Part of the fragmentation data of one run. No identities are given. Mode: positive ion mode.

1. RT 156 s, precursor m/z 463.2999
57.062/1
58.062/2
85.092/1
89.046/4
103.028/3
111.104/5
142.045/2
163.101/3
167.095/1
168.049/1
213.053/1
213.134/1
221.128/1
295.186/1
325.266/2
337.147/1
338.249/1
365.306/3
383.095/1
391.283/1
399.174/3
445.193/2
463.294/100

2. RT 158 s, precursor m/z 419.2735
57.065/11
59.045/4
69.067/3
71.083/11
85.097/18
87.039/6
89.056/27
97.099/5
99.110/7
127.149/3
136.068/4
177.108/3
188.097/8
195.114/2
199.109/6
229.131/4
278.197/5
287.162/3
287.254/4
338.253/3
348.186/3
360.333/2
377.279/5
402.191/5
403.225/2
403.309/2
404.154/4
419.270/100

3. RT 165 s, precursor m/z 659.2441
104.072/3
217.162/3
253.173/5
265.185/3
362.237/3
418.177/1
419.280/7
420.186/2
427.140/1
442.243/1
446.266/3
449.192/3
467.247/3
521.439/3
559.357/1
593.271/1
604.807/2
616.229/2
642.417/5
659.247/100

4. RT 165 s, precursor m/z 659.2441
85.099/4
131.071/3
216.248/3
225.024/3
305.321/3
316.147/3
347.123/3
358.306/3
366.124/4
379.221/6
387.227/3
435.267/3
456.388/3
462.340/6
475.269/4
488.277/3
493.196/3
507.355/3
509.250/7
513.277/2
556.566/3
600.625/5
605.386/4
606.150/3
614.294/4
617.147/3
643.482/4
659.247/100

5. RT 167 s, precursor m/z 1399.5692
453.173/12
625.258/6
1055.409/4
1383.016/6
1393.516/9
1399.580/100

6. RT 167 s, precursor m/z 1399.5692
281.104/54
367.131/21
539.259/13
702.475/3
711.282/17
745.555/12
820.434/14
873.370/15
969.403/9
970.413/8
1084.574/12
1219.006/11
1259.880/14
1273.775/6
1307.868/6
1399.557/100

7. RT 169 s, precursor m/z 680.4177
123.078/2
125.092/2
136.071/3
177.146/4
179.109/1
205.130/2
219.170/2
222.002/1
243.077/2
263.122/2
274.099/2
274.213/2
280.122/3
284.237/4
313.054/2
326.099/1
352.112/3
364.981/6
379.153/1
385.184/2
401.184/2
419.288/2
479.230/2
517.286/1
543.424/4
611.278/3
666.416/2
680.420/100

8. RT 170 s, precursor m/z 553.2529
131.104/3
322.205/1
344.218/2
425.789/2
447.500/1
509.430/1
518.308/2
519.332/1
537.434/1
538.135/1
539.427/2
550.899/1
551.045/1
553.257/100

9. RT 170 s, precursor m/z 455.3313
455.334/100

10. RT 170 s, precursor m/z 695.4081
60.040/1
107.046/2
135.075/2
194.836/1
208.139/1
219.172/5
242.127/2
281.126/2
296.093/1
317.173/3
318.179/1
359.125/1
371.195/2
388.210/1
388.282/1
414.225/2
417.214/1
447.043/2
470.312/1
507.275/1
557.473/1
571.427/3
606.347/1
621.259/1
638.327/1
672.467/1
677.362/1
695.413/100

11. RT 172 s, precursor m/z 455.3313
455.279/1
455.335/100
455.508/1

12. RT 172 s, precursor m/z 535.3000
57.031/33
93.029/32
121.061/40
136.995/10
167.078/13
187.083/9
192.156/9
203.025/17
209.051/23
218.070/7
253.105/21
257.075/32
258.114/21
272.107/24
281.294/10
282.275/56
300.188/16
315.094/42
325.134/14
477.254/18
489.269/18
505.284/23
519.284/17
533.728/5
535.302/100

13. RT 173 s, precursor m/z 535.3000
212.142/6
369.193/4
461.276/2
518.343/5
535.302/100

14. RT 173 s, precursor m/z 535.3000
274.212/2
281.302/7
283.259/15
291.182/9
299.319/5
301.201/6
341.124/3
371.155/5
392.305/4
401.266/6
426.188/2
479.279/4
533.469/5
535.301/100

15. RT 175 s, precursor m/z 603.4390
59.061/8
71.083/12
140.066/2
226.999/2
231.165/6
303.234/2
304.162/3
345.253/2
377.312/2
444.224/1
460.335/3
471.320/4
495.354/1
567.390/7
603.443/100

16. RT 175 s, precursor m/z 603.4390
140.068/4
189.028/4
197.970/11
233.059/5
242.983/7
253.101/4
303.143/3
311.155/8
318.228/4
355.166/4
362.152/6
366.151/6
404.293/4
426.383/5
428.177/7
432.357/8
434.360/3
448.242/4
453.174/8
469.319/8
476.342/5
494.331/6
503.313/4
527.394/3
539.347/4
589.562/3
600.028/3
603.443/100

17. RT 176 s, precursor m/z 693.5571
123.076/2
171.136/1
229.141/3
237.154/1
251.174/1
252.138/1
307.187/2
344.256/1
363.244/1
393.259/1
433.280/1
448.233/1
465.313/1
470.283/1
474.320/1
491.333/1
554.225/1
572.351/1
653.358/1
658.450/1
675.425/1
676.482/1
693.563/100

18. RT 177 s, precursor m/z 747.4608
374.307/5
433.272/5
543.238/1
715.457/6
747.453/100

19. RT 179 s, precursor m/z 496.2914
493.331/2
496.296/100

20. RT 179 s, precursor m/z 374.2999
269.877/5
335.192/9
372.304/5
374.301/100

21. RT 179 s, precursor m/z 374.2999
135.007/16
223.129/8
374.298/100

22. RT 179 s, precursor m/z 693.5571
109.026/1
163.114/1
357.070/1
434.227/1
478.215/1
485.316/2
502.141/1
689.466/1
693.561/100

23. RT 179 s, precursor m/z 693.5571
150.057/2
173.993/1
221.161/3
251.135/1
277.175/1
335.239/1
342.221/1
389.106/1
449.235/1
453.135/1
456.263/1
470.297/2
527.289/1
528.213/1
552.540/2
554.313/1
556.228/1
559.241/1
629.396/2
647.410/2
693.562/100

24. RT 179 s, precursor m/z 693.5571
59.049/1
72.086/2
109.098/4
134.995/4
169.984/3
201.076/3
201.138/2
237.076/2
257.225/1
261.116/4
283.258/3
292.059/2
298.187/4
318.171/3
341.257/3
350.112/2
396.158/2
483.369/2
484.302/2
493.208/2
494.193/4
515.313/2
520.365/3
559.243/3
559.350/3
622.339/1
660.435/2
693.563/100

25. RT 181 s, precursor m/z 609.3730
222.148/1
243.230/1
245.214/1
464.363/1
467.326/1
490.828/2
565.572/2
573.434/1
592.581/1
606.116/1
609.378/100

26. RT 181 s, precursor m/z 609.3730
81.031/3
85.100/2
87.043/3
125.062/1
151.070/2
182.049/2
201.183/2
214.077/3
240.117/3
241.051/1
244.160/2
255.247/1
269.287/1
329.232/2
335.132/2
340.277/3
348.240/2
379.278/1
381.304/3
397.185/3
448.271/4
467.290/4
477.395/3
497.141/1
565.356/2
575.392/2
606.345/2
609.378/100

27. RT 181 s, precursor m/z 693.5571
101.069/3
119.086/2
312.295/3
315.188/3
316.213/2
406.262/1
446.825/2
447.311/3
537.312/2
554.052/1
555.234/2
563.404/8
643.415/1
661.415/6
661.469/4
662.446/4
663.455/2
664.440/2
693.562/100

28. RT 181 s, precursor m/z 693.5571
90.060/5
101.020/8
117.085/3
122.101/3
157.096/3
179.111/3
225.139/6
268.262/3
321.211/3
342.008/3
357.282/4
393.279/2
436.271/2
459.304/3
466.320/4
469.205/2
473.333/5
552.508/3
563.395/3
571.389/5
578.357/2
645.415/3
647.428/2
677.285/3
677.449/3
677.508/3
689.031/2
693.562/100

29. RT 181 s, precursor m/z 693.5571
59.049/9
67.052/11
83.083/7
87.041/8
99.041/19
99.079/13
119.086/17
125.093/13
127.110/8
179.106/8
211.091/10
213.105/8
219.168/10
283.053/6
303.298/6
310.276/8
311.289/14
376.182/8
395.264/10
422.229/10
428.307/13
436.240/8
493.278/6
505.346/12
518.366/11
677.484/10
678.401/11
693.561/100

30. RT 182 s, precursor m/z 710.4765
119.082/5
135.118/4
147.063/5
153.092/6
171.097/15
186.068/5
221.148/4
239.166/7
251.159/18
252.163/9
259.093/5
321.202/8
335.221/8
346.245/5
393.267/6
421.300/9
447.309/45
448.312/13
470.133/5
643.418/19
644.438/7
645.436/16
646.428/7
661.429/51
662.432/51
663.435/9
664.448/7
710.481/100

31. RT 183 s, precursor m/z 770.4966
149.101/7
413.116/12
523.248/4
579.383/7
584.903/7
591.357/12
601.451/2
607.504/2
610.365/20
617.404/7
633.447/16
634.394/18
634.753/50
710.221/8
721.461/10
737.478/8
754.421/6
770.494/100

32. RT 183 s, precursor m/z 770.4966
133.082/54
138.054/100
268.167/33
279.161/34
305.223/34
342.192/32
350.132/29
377.283/41
400.336/18
452.312/24
475.310/39
487.263/35
499.286/26
508.193/29
540.368/15
606.248/54
633.427/35
685.428/35
687.446/25
703.449/69
705.462/29
721.465/46
722.456/23
723.486/17
733.558/30
738.446/15
739.450/26
754.403/30

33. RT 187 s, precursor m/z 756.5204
92.984/2
103.059/2
331.230/1
349.230/1
419.273/3
461.313/3
466.213/1
528.394/3
529.329/2
565.079/2
643.427/3
650.935/3
653.425/3
671.443/2
671.467/3
672.451/3
689.454/9
690.464/3
751.867/1
754.078/2
756.528/100

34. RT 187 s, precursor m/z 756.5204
107.085/8
125.092/6
149.092/14
159.119/13
167.139/9
185.122/15
237.146/11
265.184/5
293.211/6
407.287/8
451.312/7
461.340/11
464.296/8
635.422/8
653.445/5
662.443/6
663.433/6
671.454/28
672.435/18
672.481/7
673.425/7
673.472/5
689.458/59
690.468/41
691.493/7
707.479/9
721.474/12
756.529/100

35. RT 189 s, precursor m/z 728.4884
85.103/22
89.059/16
251.166/11
321.203/13
393.261/23
433.300/2
441.292/11
489.307/8
502.340/15
533.702/5
541.349/1
581.089/6
581.415/6
653.432/9
662.419/12
663.430/7
671.471/10
672.477/4
679.444/5
680.434/7
725.136/3
728.495/100

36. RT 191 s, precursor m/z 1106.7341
217.254/2
301.208/2
491.098/1
537.381/1
568.297/2
645.388/1
756.339/2
816.574/2
921.515/1
959.695/1
960.702/1
1106.748/100

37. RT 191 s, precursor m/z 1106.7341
60.055/6
244.218/1
285.161/2
309.178/3
323.031/1
363.904/2
467.290/2
467.654/1
568.330/3
614.352/4
629.370/1
691.391/1
699.545/2
700.533/2
728.537/1
802.566/2
838.498/2
839.479/2
846.616/1
913.726/1
959.684/1
1004.543/2
1059.559/1
1099.363/1
1100.441/1
1104.209/2
1104.780/2
1106.741/100

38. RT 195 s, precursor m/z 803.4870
803.497/100
803.956/1

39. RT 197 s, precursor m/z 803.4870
322.262/16
565.563/21
724.477/7
736.577/10
759.266/7
769.223/12
789.892/8
803.492/100

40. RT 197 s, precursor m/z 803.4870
223.058/31
330.140/35
427.119/20
565.565/46
572.981/10
635.284/34
677.471/20
803.483/100

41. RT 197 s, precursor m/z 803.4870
57.067/46
133.083/29
220.189/13
223.062/25
233.108/19
242.283/11
282.272/44
310.313/10
383.142/22
508.250/11
519.254/8
632.366/17
692.485/9
721.612/17
759.358/6
769.638/12
790.679/7
803.496/100

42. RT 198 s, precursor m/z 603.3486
168.109/2
172.224/1
333.353/2
367.303/1
539.242/1
563.496/1
589.453/2
599.831/1
603.349/100

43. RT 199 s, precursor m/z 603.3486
99.041/2
111.079/3
153.089/1
163.070/2
207.883/1
209.108/1
230.093/3
253.211/3
263.783/1
311.301/3
331.187/2
351.224/1
488.330/3
567.333/1
567.753/1
600.026/1
601.789/1
603.355/100

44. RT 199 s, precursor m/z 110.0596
67.043/5
82.066/18
110.062/100

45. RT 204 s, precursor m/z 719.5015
59.047/3
395.230/3
435.230/12
436.232/5
602.506/2
679.471/1
719.503/100

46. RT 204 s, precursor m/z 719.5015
154.074/3
353.349/4
363.200/4
435.235/75
435.285/4
436.230/20
437.240/5
453.240/3
652.444/3
719.507/100

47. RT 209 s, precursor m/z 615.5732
109.098/1
260.052/1
309.261/1
342.308/2
516.037/1
529.875/1
600.353/1
612.389/1
615.577/100

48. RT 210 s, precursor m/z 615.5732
59.046/6
69.069/4
72.083/2
82.071/3
83.060/2
91.051/3
147.121/4
150.091/6
158.039/2
174.124/2
203.125/3
221.115/1
239.128/1
255.142/2
281.046/2
334.309/4
336.315/2
345.238/2
345.945/4
353.342/2
354.346/3
376.264/3
377.262/3
378.213/2
470.576/1
475.242/3
532.416/2
615.578/100

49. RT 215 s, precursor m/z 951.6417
87.040/14
109.096/9
655.389/4
695.415/12
750.418/3
883.771/4
908.395/2
945.374/2
949.195/2
951.651/100

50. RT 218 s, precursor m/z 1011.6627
59.052/2
227.123/5
413.129/3
526.102/2
727.390/8
728.390/4
728.426/1
745.415/2
749.433/1
844.879/1
876.282/1
877.152/2
902.639/2
1001.827/1
1005.925/1
1011.666/100

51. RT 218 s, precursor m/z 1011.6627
101.075/7
123.043/4
137.053/3
261.172/4
377.317/2
438.779/3
535.821/2
600.446/3
625.534/3
669.405/2
671.343/3
702.899/3
711.947/3
727.399/14
727.528/4
728.258/3
728.398/5
729.394/4
730.360/2
809.853/6
844.306/3
879.602/4
944.451/2
963.638/3
971.614/5
997.957/4
1011.674/100

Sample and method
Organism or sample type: Antarctic bacteria
Instrument: Agilent QTOF
Preparation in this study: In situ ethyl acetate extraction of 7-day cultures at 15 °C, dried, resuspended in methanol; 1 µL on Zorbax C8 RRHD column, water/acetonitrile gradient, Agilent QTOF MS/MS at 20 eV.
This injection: medium: IMA; treatment: untreated control
Data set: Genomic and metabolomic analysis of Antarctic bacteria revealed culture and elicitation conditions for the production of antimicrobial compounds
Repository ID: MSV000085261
